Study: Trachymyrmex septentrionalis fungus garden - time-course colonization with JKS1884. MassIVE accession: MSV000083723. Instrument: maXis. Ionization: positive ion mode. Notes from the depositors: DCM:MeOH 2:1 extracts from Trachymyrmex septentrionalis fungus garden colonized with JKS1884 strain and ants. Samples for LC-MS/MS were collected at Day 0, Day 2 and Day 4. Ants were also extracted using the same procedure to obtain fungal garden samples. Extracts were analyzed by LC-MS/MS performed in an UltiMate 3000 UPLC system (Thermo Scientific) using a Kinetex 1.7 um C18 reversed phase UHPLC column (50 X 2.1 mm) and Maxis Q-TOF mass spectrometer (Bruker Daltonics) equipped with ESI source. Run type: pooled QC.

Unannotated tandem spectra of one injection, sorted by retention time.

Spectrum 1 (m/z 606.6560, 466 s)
113.0939 (6), 191.0724 (6), 267.2846 (7), 268.2720 (7), 279.1982 (5), 284.3333 (9), 296.3320 (11), 323.3296 (5), 352.3900 (10), 356.3930 (5), 395.2230 (6), 590.6615 (11), 604.6481 (8), 606.6542 (100)

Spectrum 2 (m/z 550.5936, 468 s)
95.0902 (48), 224.8769 (32), 267.2745 (55), 270.2825 (33), 282.3175 (30), 296.3318 (100), 300.3346 (34), 318.9888 (36), 355.0648 (52), 493.9899 (35), 506.2526 (30), 534.6046 (50), 548.5750 (41), 548.6157 (66)

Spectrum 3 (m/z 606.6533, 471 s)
109.1110 (6), 112.1294 (6), 158.9697 (8), 197.0782 (10), 267.2674 (23), 268.2637 (5), 296.3275 (15), 324.3316 (6), 326.3860 (7), 348.1835 (6), 421.2340 (6), 590.7054 (6), 604.6345 (6), 606.6530 (100)

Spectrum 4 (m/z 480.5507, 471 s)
109.1054 (4), 123.1195 (5), 165.0586 (5), 218.0860 (5), 228.2664 (8), 240.2250 (5), 284.3290 (5), 299.0721 (4), 340.3893 (5), 426.8505 (4), 480.5493 (100)

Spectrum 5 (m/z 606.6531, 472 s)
123.0435 (6), 140.0764 (6), 239.1119 (5), 251.0956 (5), 268.0971 (5), 296.3356 (6), 323.3252 (7), 324.3373 (6), 351.0378 (5), 352.3923 (11), 533.2510 (5), 590.5782 (6), 590.6520 (9), 606.6579 (100)

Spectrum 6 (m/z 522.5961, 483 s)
141.1299 (4), 147.1185 (4), 159.0108 (4), 242.2933 (4), 267.2812 (8), 268.3038 (16), 270.3089 (10), 282.3170 (4), 294.9790 (4), 296.3368 (5), 324.1483 (4), 520.4094 (4), 520.5699 (12), 522.5939 (100)

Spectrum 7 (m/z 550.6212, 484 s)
109.1097 (17), 193.0850 (12), 221.1050 (12), 239.2413 (15), 267.2670 (81), 284.3319 (14), 296.3277 (100), 297.3366 (20), 298.3562 (18), 300.3333 (14), 338.3818 (14), 534.5934 (15), 535.6182 (12), 548.5971 (21)

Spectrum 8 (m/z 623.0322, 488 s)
289.9446 (7), 331.9529 (17), 351.9576 (8), 393.9725 (22), 413.9780 (15), 415.9695 (11), 455.9865 (19), 457.9840 (8), 475.9916 (26), 477.9890 (37), 540.0060 (100), 541.0082 (11), 558.0164 (35), 623.0331 (100)

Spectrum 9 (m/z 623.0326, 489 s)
331.9539 (14), 351.9572 (11), 353.9535 (7), 393.9695 (25), 413.9774 (15), 415.9726 (18), 455.9855 (23), 457.9808 (10), 475.9931 (23), 477.9875 (46), 540.0050 (100), 541.0056 (10), 558.0156 (40), 623.0319 (99)

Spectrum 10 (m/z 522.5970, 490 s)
187.1085 (5), 212.2311 (4), 232.1360 (5), 248.0528 (5), 268.2945 (10), 269.2967 (5), 270.3174 (14), 284.3230 (9), 296.3328 (8), 441.7971 (6), 519.3304 (4), 520.5714 (11), 522.5942 (100)

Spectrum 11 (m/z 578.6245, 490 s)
95.0861 (6), 195.1425 (6), 201.0444 (7), 239.2393 (9), 268.2712 (10), 268.3014 (13), 270.3155 (9), 322.9862 (6), 324.3568 (10), 325.3698 (7), 326.3718 (8), 438.0286 (8), 576.6431 (8), 578.6271 (100)

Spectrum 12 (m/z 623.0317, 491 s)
289.9434 (7), 331.9534 (12), 351.9616 (8), 353.9543 (5), 393.9701 (25), 413.9751 (15), 415.9715 (13), 455.9880 (19), 475.9940 (22), 477.9894 (38), 540.0057 (100), 541.0087 (14), 558.0161 (28), 623.0336 (78)
